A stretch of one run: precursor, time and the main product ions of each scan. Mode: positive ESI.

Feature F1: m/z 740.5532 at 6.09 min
86.104 <215>
104.114 <24>
125.006 <183>
184.078 <999>
185.081 <66>

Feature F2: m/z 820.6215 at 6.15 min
83.093 <28>
86.104 <256>
125.006 <135>
146.988 <54>
184.078 <999>
185.081 <51>
757.511 <21>
758.522 <25>
817.590 <26>
818.604 <20>
820.626 <23>

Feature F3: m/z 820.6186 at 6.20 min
86.104 <207>
104.112 <30>
125.005 <177>
146.986 <48>
184.078 <999>
185.084 <60>
757.511 <24>

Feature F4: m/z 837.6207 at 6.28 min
86.104 <225>
125.006 <187>
146.987 <34>
184.078 <999>
185.081 <57>

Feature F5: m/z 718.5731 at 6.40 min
86.104 <213>
104.113 <29>
125.006 <177>
184.078 <999>
185.082 <49>
577.526 <20>

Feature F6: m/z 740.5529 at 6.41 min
81.078 <21>
86.104 <204>
95.093 <28>
104.114 <22>
125.006 <181>
184.078 <999>
185.081 <43>
603.537 <42>

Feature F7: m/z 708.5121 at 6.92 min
147.122 <222>
184.077 <590>
251.050 <384>
327.081 <999>
383.143 <905>
384.147 <223>
439.206 <760>
440.210 <199>
495.268 <803>
496.271 <294>
551.329 <377>
607.391 <439>
608.394 <202>
663.452 <274>

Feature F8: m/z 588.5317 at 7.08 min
96.086 <67>
123.084 <82>
138.094 <64>
163.084 <58>
250.262 <102>
282.284 <64>
293.263 <67>
310.312 <441>
311.324 <85>
328.321 <126>
386.762 <111>
395.306 <61>
544.367 <64>
588.537 <999>

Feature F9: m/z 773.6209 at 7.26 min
86.104 <212>
120.972 <43>
125.006 <207>
146.987 <22>
184.078 <999>
185.079 <63>

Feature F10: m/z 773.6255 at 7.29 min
81.078 <25>
86.104 <229>
120.972 <24>
125.006 <183>
184.078 <999>
185.081 <62>

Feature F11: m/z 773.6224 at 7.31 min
86.104 <256>
104.113 <22>
125.006 <162>
184.078 <999>
185.081 <73>
770.598 <34>

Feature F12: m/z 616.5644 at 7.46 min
82.074 <65>
83.096 <55>
87.048 <56>
96.087 <82>
121.107 <59>
135.120 <48>
157.109 <49>
238.214 <44>
250.257 <103>
264.270 <295>
310.315 <113>
332.298 <53>
614.408 <52>
616.561 <999>

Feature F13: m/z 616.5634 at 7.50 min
81.078 <171>
82.080 <85>
87.049 <83>
88.056 <80>
96.093 <95>
109.111 <78>
111.051 <73>
238.253 <85>
250.256 <349>
264.274 <136>
265.272 <80>
310.314 <212>
332.298 <80>
616.560 <999>

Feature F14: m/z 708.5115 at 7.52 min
86.101 <110>
125.005 <105>
184.078 <999>
185.086 <82>
264.273 <172>
327.085 <375>
383.146 <290>
439.207 <251>
495.269 <381>
496.261 <145>
551.331 <223>
607.397 <138>
663.437 <101>
704.651 <120>

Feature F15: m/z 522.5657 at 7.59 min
88.082 <70>
93.076 <38>
102.099 <41>
116.113 <84>
130.131 <67>
158.975 <36>
243.122 <37>
252.275 <49>
256.267 <47>
270.284 <172>
284.278 <35>
379.000 <35>
520.546 <152>
522.565 <999>

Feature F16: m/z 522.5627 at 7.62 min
85.106 <41>
88.084 <97>
97.069 <38>
98.999 <35>
100.084 <39>
172.168 <45>
256.265 <58>
270.283 <173>
271.292 <77>
281.040 <46>
284.294 <128>
409.163 <49>
520.551 <236>
522.563 <999>

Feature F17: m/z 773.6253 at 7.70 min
86.103 <245>
104.114 <21>
120.972 <26>
125.005 <140>
184.078 <999>
185.081 <63>
770.600 <22>
771.599 <23>

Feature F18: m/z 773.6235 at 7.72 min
83.094 <23>
86.104 <266>
87.107 <20>
120.972 <45>
125.006 <153>
184.078 <999>
185.082 <64>

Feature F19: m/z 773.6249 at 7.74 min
86.104 <248>
104.114 <21>
125.005 <137>
184.078 <999>
185.082 <62>

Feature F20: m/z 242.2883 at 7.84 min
85.109 <129>
95.023 <113>
129.053 <332>
145.046 <94>
151.994 <140>
157.083 <90>
174.089 <55>
183.095 <90>
183.110 <82>
242.288 <999>

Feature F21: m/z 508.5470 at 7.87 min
83.093 <86>
85.108 <62>
130.126 <56>
135.083 <60>
142.942 <51>
186.165 <107>
254.286 <47>
256.269 <204>
257.263 <64>
284.296 <90>
334.341 <73>
506.341 <51>
506.528 <126>
508.541 <999>

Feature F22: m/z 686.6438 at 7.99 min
91.067 <131>
102.045 <89>
141.132 <66>
184.074 <250>
250.261 <75>
251.270 <73>
252.275 <91>
264.275 <148>
266.977 <73>
285.306 <82>
292.306 <66>
506.380 <73>
647.648 <71>
686.642 <999>

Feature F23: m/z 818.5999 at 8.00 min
86.104 <486>
95.092 <54>
105.076 <67>
119.096 <58>
120.973 <84>
125.006 <134>
146.988 <305>
149.137 <55>
184.078 <999>
185.084 <63>
757.523 <51>
759.521 <171>
760.515 <56>
761.536 <53>

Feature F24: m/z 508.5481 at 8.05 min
79.060 <99>
88.086 <85>
98.106 <110>
102.098 <282>
102.132 <73>
140.151 <78>
181.161 <69>
256.265 <117>
257.267 <87>
284.298 <156>
391.226 <80>
506.495 <73>
506.533 <142>
508.545 <999>

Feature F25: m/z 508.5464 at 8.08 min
88.084 <41>
102.098 <43>
110.102 <82>
116.114 <52>
153.033 <40>
254.254 <41>
256.267 <239>
257.264 <60>
263.246 <49>
284.308 <100>
285.298 <82>
349.210 <41>
506.532 <93>
508.546 <999>

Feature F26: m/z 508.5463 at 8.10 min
79.064 <70>
85.108 <57>
96.085 <47>
100.120 <47>
141.177 <62>
199.993 <59>
256.264 <54>
270.287 <54>
282.282 <54>
284.294 <140>
334.359 <51>
367.284 <47>
506.529 <106>
508.547 <999>

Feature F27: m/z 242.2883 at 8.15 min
77.013 <157>
85.109 <196>
95.014 <99>
105.047 <125>
111.042 <185>
111.069 <78>
113.024 <429>
129.052 <999>
130.057 <131>
130.138 <104>
135.108 <95>
145.010 <81>
145.048 <291>
242.289 <485>

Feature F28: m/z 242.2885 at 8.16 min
85.109 <72>
113.023 <44>
115.019 <231>
129.033 <52>
129.053 <56>
130.050 <139>
131.039 <135>
147.042 <147>
155.050 <76>
160.086 <72>
199.123 <88>
222.815 <48>
226.141 <103>
242.288 <999>

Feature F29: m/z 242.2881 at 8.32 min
85.108 <77>
112.045 <35>
113.005 <70>
129.056 <109>
131.032 <57>
154.071 <52>
172.102 <37>
198.106 <70>
221.154 <45>
223.169 <60>
242.290 <999>

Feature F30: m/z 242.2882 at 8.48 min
83.047 <69>
100.115 <47>
107.063 <60>
111.045 <142>
129.056 <124>
223.162 <60>
242.287 <999>

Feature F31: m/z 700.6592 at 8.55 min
83.094 <98>
84.093 <72>
86.102 <150>
87.046 <77>
125.005 <174>
149.009 <59>
164.019 <110>
184.079 <999>
250.246 <55>
337.272 <131>
339.275 <65>
698.404 <69>
698.967 <95>
700.659 <880>

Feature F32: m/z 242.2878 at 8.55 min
79.061 <93>
114.021 <97>
119.068 <69>
131.030 <110>
132.064 <81>
132.997 <102>
145.046 <110>
223.169 <53>
242.290 <999>

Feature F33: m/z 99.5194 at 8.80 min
74.943 <65>
79.008 <55>
88.011 <470>
92.956 <133>
94.949 <43>
97.017 <999>
98.016 <220>

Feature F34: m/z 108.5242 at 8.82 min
75.006 <58>
84.012 <140>
88.011 <187>
97.016 <999>
98.012 <70>
103.088 <48>
106.022 <247>
107.018 <124>

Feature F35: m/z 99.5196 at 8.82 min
74.944 <52>
79.007 <45>
88.014 <241>
88.031 <53>
89.009 <50>
92.956 <139>
94.953 <41>
97.016 <999>
98.015 <194>

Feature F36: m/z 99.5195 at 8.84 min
74.946 <80>
79.007 <170>
88.013 <539>
89.007 <129>
92.956 <398>
93.963 <65>
94.950 <75>
97.016 <999>
98.014 <431>

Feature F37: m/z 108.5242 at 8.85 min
74.998 <81>
81.053 <94>
84.011 <100>
85.011 <94>
85.872 <81>
88.011 <284>
88.029 <196>
92.956 <85>
93.014 <75>
96.017 <178>
97.017 <999>
98.019 <205>
106.022 <257>
107.015 <121>

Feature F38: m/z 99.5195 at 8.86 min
76.942 <66>
79.007 <167>
84.007 <78>
84.955 <72>
86.011 <32>
88.012 <340>
92.956 <40>
93.938 <49>
97.017 <999>
97.104 <98>
98.016 <72>

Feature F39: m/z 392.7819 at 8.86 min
86.103 <887>
104.114 <617>
125.005 <317>
136.935 <318>
154.947 <370>
172.957 <419>
180.964 <388>
190.972 <322>
216.982 <595>
313.206 <454>
331.220 <999>
332.219 <300>
339.223 <397>
392.783 <340>

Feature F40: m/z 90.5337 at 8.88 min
77.947 <456>
79.022 <631>
84.013 <754>
87.015 <719>
88.013 <999>
88.030 <964>

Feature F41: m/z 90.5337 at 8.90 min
87.015 <999>
88.010 <322>
88.030 <711>

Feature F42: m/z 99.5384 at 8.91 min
74.946 <95>
79.007 <117>
83.975 <69>
84.025 <65>
87.012 <627>
88.011 <121>
90.955 <112>
92.954 <143>
96.016 <350>
97.016 <999>
98.014 <411>

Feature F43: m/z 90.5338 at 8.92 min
77.025 <180>
79.028 <432>
86.030 <206>
87.011 <567>
88.011 <168>
88.032 <999>
88.064 <200>
88.999 <206>

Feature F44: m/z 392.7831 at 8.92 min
84.968 <250>
86.103 <999>
104.113 <429>
125.007 <256>
136.937 <417>
154.948 <572>
172.959 <368>
180.964 <382>
190.967 <452>
198.972 <653>
216.983 <844>
313.207 <435>
331.222 <279>
337.209 <279>

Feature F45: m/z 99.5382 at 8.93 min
78.005 <55>
79.023 <168>
87.011 <216>
88.014 <64>
88.031 <420>
89.009 <94>
90.007 <73>
90.956 <195>
94.949 <53>
96.016 <126>
96.860 <64>
97.017 <999>
98.014 <351>

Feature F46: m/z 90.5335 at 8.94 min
77.024 <204>
79.027 <217>
86.029 <177>
87.010 <999>
88.029 <835>

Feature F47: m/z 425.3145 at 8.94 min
86.104 <888>
104.113 <428>
125.007 <303>
136.937 <546>
154.948 <814>
158.934 <317>
172.957 <855>
180.961 <615>
184.076 <397>
190.967 <390>
198.970 <776>
216.981 <999>
264.272 <445>
425.315 <339>

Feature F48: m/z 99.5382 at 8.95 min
74.946 <52>
79.005 <160>
79.025 <72>
86.009 <62>
87.012 <395>
88.013 <114>
88.031 <170>
89.010 <54>
89.944 <54>
90.954 <128>
94.012 <58>
96.017 <233>
97.017 <999>
98.015 <180>

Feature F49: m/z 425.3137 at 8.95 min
84.967 <252>
86.103 <387>
104.114 <267>
136.937 <349>
154.948 <372>
162.952 <334>
172.957 <563>
180.962 <475>
184.078 <362>
190.966 <462>
198.973 <837>
216.980 <999>
264.272 <413>
425.313 <311>

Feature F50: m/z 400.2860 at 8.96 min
86.104 <808>
98.989 <460>
104.115 <500>
125.006 <659>
136.937 <331>
163.021 <258>
190.966 <298>
198.971 <320>
216.980 <314>
295.198 <401>
313.207 <752>
331.220 <999>
339.224 <485>
379.776 <340>

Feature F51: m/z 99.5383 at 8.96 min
74.986 <179>
77.022 <162>
79.025 <96>
87.012 <999>
88.011 <699>
88.032 <495>
90.955 <679>
91.960 <96>
92.957 <191>
93.960 <87>
94.949 <75>
96.017 <258>
97.016 <770>
98.014 <133>

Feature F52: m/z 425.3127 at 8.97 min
86.104 <999>
104.114 <361>
118.927 <779>
136.937 <820>
154.947 <903>
162.950 <356>
172.955 <575>
180.964 <779>
184.078 <300>
190.969 <590>
198.970 <749>
216.982 <959>
264.274 <979>
425.314 <565>

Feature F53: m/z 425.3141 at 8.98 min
86.103 <696>
104.116 <260>
118.929 <429>
136.939 <999>
154.948 <678>
162.952 <291>
172.957 <685>
176.947 <272>
180.963 <619>
190.965 <475>
198.972 <566>
216.984 <722>
258.047 <255>
264.272 <534>

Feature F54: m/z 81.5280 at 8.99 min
76.490 <45>
76.524 <999>
76.630 <25>
77.024 <30>
79.023 <22>

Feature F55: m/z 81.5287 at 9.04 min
78.113 <210>
78.906 <354>
79.025 <999>
80.024 <644>

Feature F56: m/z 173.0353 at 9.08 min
79.004 <123>
81.001 <293>
84.966 <350>
88.020 <175>
97.011 <103>
99.011 <470>
102.978 <91>
104.014 <231>
108.996 <199>
113.967 <91>
122.026 <999>
132.010 <280>
150.019 <544>
159.974 <108>

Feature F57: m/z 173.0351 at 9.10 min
79.006 <203>
81.001 <112>
84.968 <485>
88.022 <153>
90.912 <91>
97.015 <416>
99.010 <570>
100.121 <82>
102.978 <147>
104.016 <106>
122.024 <999>
127.002 <82>
132.010 <237>
150.020 <403>

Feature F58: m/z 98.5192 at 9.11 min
74.948 <59>
78.007 <73>
80.002 <48>
84.011 <46>
86.013 <67>
87.011 <999>
88.010 <46>
88.032 <38>
88.050 <30>
90.956 <239>
92.943 <36>
95.017 <75>
96.016 <818>
97.016 <216>

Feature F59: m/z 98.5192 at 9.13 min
74.946 <45>
78.007 <47>
82.073 <45>
84.011 <52>
86.006 <46>
86.894 <40>
86.982 <36>
87.012 <999>
88.011 <45>
90.955 <307>
92.955 <58>
95.028 <42>
96.016 <606>
97.016 <137>

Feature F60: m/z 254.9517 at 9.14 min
84.967 <999>
102.977 <186>
158.932 <196>
167.922 <153>
169.940 <306>
183.920 <158>
194.964 <177>
201.948 <148>
204.947 <215>
230.934 <445>
234.954 <626>
248.941 <177>
249.944 <201>
252.949 <153>

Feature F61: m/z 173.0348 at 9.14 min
84.966 <219>
90.910 <94>
99.011 <355>
104.015 <84>
108.993 <104>
118.983 <158>
122.025 <999>
123.032 <116>
127.005 <281>
128.146 <74>
132.008 <311>
150.018 <425>
151.023 <76>
159.978 <70>

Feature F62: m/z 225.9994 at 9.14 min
84.964 <285>
97.977 <144>
102.967 <185>
116.978 <437>
118.949 <252>
131.974 <174>
138.972 <266>
154.966 <152>
156.978 <455>
163.944 <270>
166.969 <215>
174.991 <651>
178.958 <166>
184.975 <999>

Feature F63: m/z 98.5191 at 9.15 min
76.003 <42>
78.006 <43>
79.006 <38>
84.010 <69>
85.010 <32>
86.014 <144>
87.012 <999>
88.012 <51>
90.957 <250>
92.956 <40>
93.954 <35>
95.015 <35>
96.016 <670>
97.017 <202>

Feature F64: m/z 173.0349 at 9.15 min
84.968 <527>
88.021 <220>
97.015 <194>
99.009 <999>
104.017 <216>
108.920 <194>
108.991 <205>
120.032 <187>
122.025 <604>
125.969 <435>
127.005 <428>
132.012 <501>
141.965 <179>
150.019 <845>

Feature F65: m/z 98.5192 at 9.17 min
75.004 <42>
78.008 <97>
87.011 <938>
90.955 <570>
92.952 <111>
93.029 <45>
95.020 <41>
96.016 <999>
97.017 <175>

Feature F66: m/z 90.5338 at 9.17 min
79.026 <125>
86.018 <63>
87.012 <999>
88.031 <475>

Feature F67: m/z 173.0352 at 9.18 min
79.005 <210>
81.002 <172>
88.020 <218>
97.014 <276>
99.010 <655>
102.978 <128>
104.015 <218>
108.997 <213>
118.990 <153>
119.996 <136>
122.026 <999>
127.003 <330>
132.008 <355>
150.019 <309>

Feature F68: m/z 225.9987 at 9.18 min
84.966 <491>
97.977 <287>
116.979 <334>
117.984 <191>
118.974 <221>
128.953 <265>
136.954 <191>
156.983 <500>
165.933 <195>
166.961 <195>
174.989 <999>
184.973 <938>
186.966 <195>
203.944 <265>

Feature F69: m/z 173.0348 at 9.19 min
81.001 <271>
84.969 <225>
88.020 <110>
90.956 <87>
97.014 <206>
99.010 <999>
102.977 <95>
104.013 <286>
107.956 <134>
122.026 <520>
127.003 <252>
133.988 <106>
148.984 <93>
150.021 <180>

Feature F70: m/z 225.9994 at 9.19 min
90.957 <175>
116.978 <749>
118.950 <266>
134.961 <200>
136.962 <391>
153.959 <250>
156.980 <541>
174.990 <999>
180.958 <221>
184.971 <716>
192.999 <329>
200.950 <208>
202.983 <241>
204.910 <221>

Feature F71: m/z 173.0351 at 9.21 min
81.001 <236>
84.967 <157>
88.022 <181>
89.945 <154>
90.911 <168>
97.014 <359>
99.011 <999>
108.998 <175>
122.027 <807>
125.968 <144>
130.973 <188>
131.938 <147>
132.008 <205>
150.019 <581>

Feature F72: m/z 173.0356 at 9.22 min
79.006 <127>
81.002 <307>
84.968 <232>
88.020 <201>
89.948 <137>
99.011 <510>
104.016 <297>
107.957 <137>
118.988 <144>
122.026 <999>
125.965 <251>
127.006 <185>
132.009 <237>
150.020 <439>

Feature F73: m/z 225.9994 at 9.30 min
84.968 <206>
90.955 <352>
113.969 <216>
116.982 <262>
117.986 <295>
118.950 <458>
131.979 <458>
136.959 <548>
141.966 <362>
156.978 <305>
163.949 <246>
174.992 <999>
181.955 <216>
184.976 <720>

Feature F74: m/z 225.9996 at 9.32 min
81.899 <159>
107.956 <193>
116.977 <243>
118.948 <151>
118.977 <211>
126.973 <198>
136.964 <245>
138.968 <253>
141.966 <172>
158.996 <172>
163.945 <253>
174.988 <999>
175.992 <183>
184.976 <485>

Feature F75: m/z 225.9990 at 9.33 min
90.955 <310>
97.976 <119>
108.965 <162>
113.970 <122>
116.976 <257>
120.960 <181>
126.951 <138>
131.973 <116>
136.963 <370>
154.968 <189>
156.977 <281>
158.994 <127>
174.989 <999>
184.974 <675>

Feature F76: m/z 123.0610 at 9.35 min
78.038 <195>
79.004 <79>
80.058 <999>
80.937 <62>
80.987 <103>
81.059 <72>
90.956 <192>
97.036 <116>
99.955 <705>
105.941 <86>
108.959 <130>
116.950 <72>
117.964 <410>
123.061 <363>

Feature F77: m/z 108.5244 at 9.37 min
77.010 <36>
83.997 <59>
85.990 <26>
86.015 <137>
86.066 <21>
87.012 <999>
90.954 <106>
92.056 <35>
96.017 <634>
97.014 <94>
99.955 <38>
104.005 <102>
105.023 <59>

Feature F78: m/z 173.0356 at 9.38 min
79.005 <209>
81.001 <178>
84.966 <249>
97.014 <770>
99.011 <676>
104.013 <161>
107.958 <326>
108.994 <256>
122.025 <999>
125.971 <158>
127.005 <209>
130.970 <259>
132.006 <296>
150.019 <555>

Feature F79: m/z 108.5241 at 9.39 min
75.010 <63>
84.011 <190>
86.989 <54>
87.013 <999>
88.011 <46>
92.058 <44>
94.999 <48>
95.020 <117>
96.016 <626>
98.019 <23>
105.021 <135>

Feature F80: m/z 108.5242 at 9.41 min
78.008 <118>
83.006 <55>
84.011 <114>
86.012 <106>
87.011 <999>
88.963 <105>
90.955 <84>
93.015 <48>
95.019 <90>
96.016 <469>
97.019 <105>
98.012 <53>
98.963 <63>
105.021 <103>

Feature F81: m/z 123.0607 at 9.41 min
78.045 <60>
79.028 <63>
80.057 <633>
84.965 <72>
88.031 <97>
90.954 <137>
96.051 <149>
97.038 <92>
99.955 <372>
100.950 <72>
105.048 <72>
117.025 <100>
117.962 <132>
123.061 <999>

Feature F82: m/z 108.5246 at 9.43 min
78.006 <169>
84.010 <115>
86.015 <318>
86.987 <98>
87.012 <999>
88.961 <132>
89.945 <102>
95.019 <305>
96.017 <840>
97.015 <105>
99.938 <125>
99.955 <220>
105.002 <105>
105.024 <129>

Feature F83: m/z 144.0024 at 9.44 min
79.003 <106>
80.998 <90>
84.966 <999>
95.009 <75>
97.014 <364>
99.011 <131>
102.975 <120>
120.033 <172>
120.959 <72>
120.983 <70>
121.971 <319>
122.024 <282>
128.968 <75>
136.960 <111>

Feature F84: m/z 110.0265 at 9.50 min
78.007 <67>
86.014 <48>
87.012 <999>
88.012 <51>
90.954 <80>
91.955 <20>
96.016 <952>
97.017 <128>
99.955 <92>
100.949 <23>
105.001 <21>
105.021 <131>
106.023 <138>

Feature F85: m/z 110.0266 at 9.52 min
78.007 <58>
84.010 <44>
86.014 <24>
87.011 <999>
88.013 <33>
88.030 <26>
90.955 <71>
95.019 <53>
96.017 <938>
97.017 <90>
99.955 <79>
105.020 <71>
106.021 <58>

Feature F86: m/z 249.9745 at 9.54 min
102.977 <116>
164.939 <125>
167.927 <122>
184.978 <159>
185.928 <336>
186.936 <113>
187.937 <183>
203.943 <999>
204.948 <180>
205.938 <315>
208.948 <116>
208.989 <116>
213.927 <131>
226.959 <134>

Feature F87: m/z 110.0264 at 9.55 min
78.006 <64>
87.012 <842>
90.954 <52>
94.999 <30>
95.018 <26>
96.016 <999>
97.019 <47>
99.955 <60>
104.004 <29>
105.020 <116>
106.021 <37>

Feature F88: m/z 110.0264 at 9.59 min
78.007 <51>
86.013 <36>
87.012 <999>
88.960 <21>
90.955 <76>
95.020 <43>
96.016 <948>
97.017 <87>
98.015 <35>
99.954 <52>
105.022 <115>
106.021 <27>

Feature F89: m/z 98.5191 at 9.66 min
74.953 <35>
75.006 <95>
78.008 <87>
79.069 <58>
86.987 <35>
87.011 <999>
87.051 <46>
88.015 <47>
88.962 <44>
90.953 <350>
94.020 <39>
95.017 <94>
96.016 <764>
97.016 <90>

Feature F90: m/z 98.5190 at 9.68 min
74.946 <41>
76.940 <29>
78.008 <50>
78.989 <56>
85.008 <49>
86.008 <52>
86.027 <46>
87.011 <715>
87.039 <26>
88.010 <47>
89.968 <27>
90.955 <242>
96.016 <999>
97.010 <36>

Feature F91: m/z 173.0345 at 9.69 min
79.006 <132>
84.966 <999>
97.014 <406>
99.010 <271>
100.950 <125>
107.956 <152>
122.026 <329>
125.967 <183>
131.013 <152>
136.081 <112>
143.017 <115>
148.979 <139>
150.016 <291>
154.970 <108>

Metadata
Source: Mus musculus
MS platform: impact
Study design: Mouse ears were infected intradermally with Leishmania major or left uninfected, and tissue from the lesion center and the surrounding edge was collected 8 weeks later. The study asks how infection changes host tissue metabolite profiles, mainly glycerophosphocholines.
Extract: organic (dichloromethane:methanol 3:1)
Material: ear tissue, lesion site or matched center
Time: 8 weeks post-infection
Treatment: Leishmania major infection
Project: Leishmania major ear infection Apr 2017
Repository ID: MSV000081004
